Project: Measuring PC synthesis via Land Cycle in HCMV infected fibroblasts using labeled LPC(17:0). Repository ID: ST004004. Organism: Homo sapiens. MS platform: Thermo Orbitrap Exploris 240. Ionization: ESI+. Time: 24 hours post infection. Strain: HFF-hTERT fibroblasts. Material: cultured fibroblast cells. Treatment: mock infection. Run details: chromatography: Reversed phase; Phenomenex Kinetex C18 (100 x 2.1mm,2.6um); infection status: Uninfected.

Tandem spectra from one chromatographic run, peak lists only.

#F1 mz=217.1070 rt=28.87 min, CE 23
m=217.1061;h=999 m=155.0701;h=496 m=104.0387;h=243 m=77.0649;h=210

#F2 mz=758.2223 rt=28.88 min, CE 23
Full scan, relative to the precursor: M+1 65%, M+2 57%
m=758.2243;h=42 m=608.1823;h=33 m=563.0713;h=40 m=503.1075;h=617 m=475.0024;h=41 m=429.0888;h=565 m=415.0363;h=393 m=369.1223;h=64 m=359.0291;h=328 m=355.0699;h=449 m=341.0201;h=77 m=299.0616;h=999 m=295.1037;h=84 m=286.2858;h=31 m=281.0507;h=281 m=280.0751;h=30 m=245.0742;h=35 m=240.0995;h=32 m=239.0943;h=178 m=225.0429;h=55 m=221.0845;h=172 m=209.2665;h=32 m=167.0558;h=91 m=149.0452;h=123 m=102.0735;h=32

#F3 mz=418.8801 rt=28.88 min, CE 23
m=377.2975;h=825 m=356.6530;h=746 m=350.8926;h=999 m=246.9010;h=717 m=174.1692;h=863 m=162.8896;h=904 m=158.8530;h=975 m=91.0529;h=749 m=73.0122;h=769

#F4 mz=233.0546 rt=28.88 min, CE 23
m=233.0545;h=999 m=214.9169;h=223 m=192.9417;h=156 m=188.2080;h=139 m=140.9910;h=167 m=131.0738;h=188 m=113.8937;h=165 m=66.0616;h=151

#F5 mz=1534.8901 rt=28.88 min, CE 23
m=821.7824;h=991 m=807.5976;h=839 m=686.7017;h=962 m=525.2449;h=999 m=441.0229;h=796 m=336.5049;h=802

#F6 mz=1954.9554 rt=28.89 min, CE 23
m=1753.6809;h=999 m=1165.2379;h=851 m=1065.0713;h=817 m=1026.1200;h=862 m=669.8819;h=869 m=567.5197;h=954 m=317.5009;h=873 m=177.3402;h=745

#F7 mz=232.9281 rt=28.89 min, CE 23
m=208.0659;h=999 m=59.9554;h=917 m=52.9207;h=926

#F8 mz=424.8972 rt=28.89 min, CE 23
m=420.9974;h=965 m=385.2348;h=892 m=371.1381;h=939 m=342.8864;h=895 m=256.9231;h=999 m=218.9097;h=855

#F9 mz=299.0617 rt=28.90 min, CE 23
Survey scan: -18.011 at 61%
m=299.0620;h=999 m=282.9333;h=390 m=278.2187;h=369 m=135.9646;h=352 m=83.9994;h=381 m=55.0233;h=335

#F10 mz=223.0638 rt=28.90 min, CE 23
m=223.0634;h=999 m=136.9379;h=108 m=104.8486;h=143 m=83.1012;h=106 m=76.0945;h=101

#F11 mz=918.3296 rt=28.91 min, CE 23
m=834.0770;h=782 m=669.8288;h=748 m=632.6998;h=931 m=609.6766;h=999 m=354.9677;h=857

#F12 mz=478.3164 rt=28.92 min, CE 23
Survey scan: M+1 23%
m=302.4000;h=999 m=177.7605;h=939 m=146.9160;h=981 m=120.9675;h=918 m=109.8823;h=816 m=84.1719;h=971 m=59.5227;h=903 m=53.7735;h=850

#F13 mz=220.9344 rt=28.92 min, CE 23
m=216.2431;h=184 m=205.2419;h=161 m=203.0655;h=152 m=168.1452;h=162 m=90.9766;h=999 m=70.0000;h=150 m=54.9381;h=157

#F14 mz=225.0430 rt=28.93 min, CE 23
m=225.0429;h=999 m=128.9487;h=256 m=84.9833;h=275 m=72.9339;h=245

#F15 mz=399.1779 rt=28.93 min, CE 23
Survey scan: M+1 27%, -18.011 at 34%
m=399.1776;h=999 m=305.2404;h=22 m=256.1294;h=24 m=145.1002;h=22 m=121.8799;h=22

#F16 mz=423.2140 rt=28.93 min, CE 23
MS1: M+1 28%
m=423.2135;h=999 m=348.1229;h=102 m=146.1498;h=92 m=87.0206;h=108

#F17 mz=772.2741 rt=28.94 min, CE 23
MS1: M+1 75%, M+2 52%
m=730.9385;h=483 m=649.5593;h=505 m=602.3028;h=483 m=448.0441;h=460 m=369.1206;h=477 m=270.2265;h=456 m=239.0953;h=999 m=228.8915;h=482 m=221.0842;h=565 m=219.7771;h=464 m=206.1701;h=471 m=144.0936;h=463 m=80.9477;h=415

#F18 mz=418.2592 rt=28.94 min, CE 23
m=367.2820;h=844 m=282.9059;h=999 m=134.9527;h=771 m=126.2647;h=854 m=74.8497;h=797 m=73.8223;h=849 m=56.4315;h=859

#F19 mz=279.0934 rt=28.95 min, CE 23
m=279.0925;h=999 m=147.9212;h=133 m=132.0060;h=152 m=80.9477;h=157 m=68.9085;h=147

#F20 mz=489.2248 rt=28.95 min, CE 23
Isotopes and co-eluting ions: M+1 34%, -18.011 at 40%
m=489.2254;h=999 m=444.3439;h=63 m=400.9823;h=121 m=121.9248;h=69 m=112.8528;h=69 m=103.9833;h=72 m=102.0888;h=91 m=67.9909;h=67

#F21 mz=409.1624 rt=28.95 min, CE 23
m=409.1631;h=999 m=281.8319;h=187 m=257.1656;h=212 m=207.8857;h=214 m=134.1123;h=189

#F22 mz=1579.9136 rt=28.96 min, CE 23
m=1490.6986;h=999 m=1455.4373;h=935 m=1036.2596;h=953 m=682.7838;h=880 m=586.5262;h=895 m=508.4268;h=803 m=400.1393;h=809 m=346.2047;h=853 m=302.5053;h=852 m=291.2114;h=999 m=255.6978;h=767 m=180.6119;h=927 m=172.2016;h=822 m=168.8884;h=815

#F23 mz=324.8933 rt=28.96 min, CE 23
m=256.9060;h=999 m=220.6963;h=564 m=105.6376;h=482 m=61.9311;h=637

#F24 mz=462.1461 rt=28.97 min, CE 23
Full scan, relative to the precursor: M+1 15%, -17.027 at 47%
m=455.3022;h=889 m=441.0776;h=903 m=439.9963;h=832 m=418.2375;h=910 m=313.6874;h=999 m=206.1757;h=757 m=151.9651;h=745 m=112.1490;h=841 m=93.0260;h=811 m=71.9659;h=765 m=68.9309;h=758

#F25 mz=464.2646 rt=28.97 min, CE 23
m=441.9448;h=795 m=380.6952;h=627 m=378.7461;h=682 m=370.9795;h=999 m=335.3008;h=632 m=203.8723;h=627 m=149.0596;h=619 m=88.0101;h=639

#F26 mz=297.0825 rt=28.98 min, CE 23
m=118.5766;h=924 m=90.4214;h=897 m=59.5789;h=999 m=55.9202;h=906 m=52.2791;h=900 m=50.3501;h=812

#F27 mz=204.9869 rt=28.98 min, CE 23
m=204.9872;h=999 m=88.9781;h=158 m=81.9976;h=81 m=56.0129;h=77

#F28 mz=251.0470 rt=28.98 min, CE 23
m=251.0459;h=999 m=240.9374;h=169 m=208.8770;h=148 m=171.8888;h=139 m=135.0804;h=262 m=129.0504;h=174 m=112.9693;h=146 m=87.9887;h=153

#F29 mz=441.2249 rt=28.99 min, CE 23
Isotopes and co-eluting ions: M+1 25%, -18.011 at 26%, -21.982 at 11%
m=441.2243;h=999 m=300.7221;h=33 m=182.1299;h=35 m=150.8399;h=35 m=145.1167;h=39 m=71.9083;h=39

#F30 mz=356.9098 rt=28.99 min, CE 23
m=325.3188;h=995 m=137.1766;h=999 m=87.0939;h=977

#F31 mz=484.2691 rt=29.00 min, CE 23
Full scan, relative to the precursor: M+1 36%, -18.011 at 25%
m=308.8151;h=892 m=301.2913;h=999 m=277.7073;h=902 m=223.9516;h=913 m=94.9591;h=922 m=52.0780;h=832

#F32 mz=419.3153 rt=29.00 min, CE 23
m=406.4069;h=999 m=315.8206;h=822 m=168.1464;h=663 m=158.8838;h=879 m=74.8823;h=779

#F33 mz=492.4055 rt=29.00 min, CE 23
m=479.0695;h=858 m=416.8984;h=809 m=200.8905;h=737 m=156.0343;h=900 m=132.8247;h=999 m=70.0370;h=843

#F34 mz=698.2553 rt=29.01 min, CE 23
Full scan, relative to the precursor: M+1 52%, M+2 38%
m=369.1216;h=795 m=295.1032;h=691 m=239.0950;h=559 m=221.0845;h=999 m=99.0250;h=279 m=98.0776;h=277 m=80.9479;h=288

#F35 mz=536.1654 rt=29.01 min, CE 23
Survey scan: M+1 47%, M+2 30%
m=503.1085;h=361 m=483.2886;h=208 m=415.0359;h=356 m=299.0620;h=999 m=281.0509;h=284 m=149.9343;h=160 m=122.9965;h=161 m=86.0068;h=162

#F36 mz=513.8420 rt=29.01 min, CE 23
m=480.7328;h=819 m=462.2910;h=839 m=284.1464;h=999 m=216.7772;h=900

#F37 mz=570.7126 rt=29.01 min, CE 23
m=344.8274;h=999 m=300.8033;h=818 m=277.7483;h=884 m=225.6854;h=870 m=225.3442;h=895 m=177.6412;h=802 m=117.2747;h=996 m=103.3010;h=915 m=88.4346;h=941 m=82.7252;h=901 m=79.7961;h=806 m=76.4994;h=934 m=63.6730;h=868

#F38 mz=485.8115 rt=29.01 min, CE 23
m=185.9980;h=999 m=182.7788;h=759 m=170.9124;h=879 m=77.9997;h=985 m=52.9706;h=775

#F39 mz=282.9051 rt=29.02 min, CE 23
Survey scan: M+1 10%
m=88.0053;h=999

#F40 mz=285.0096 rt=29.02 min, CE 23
m=183.1310;h=905 m=148.9954;h=786 m=137.1662;h=999 m=130.1056;h=930
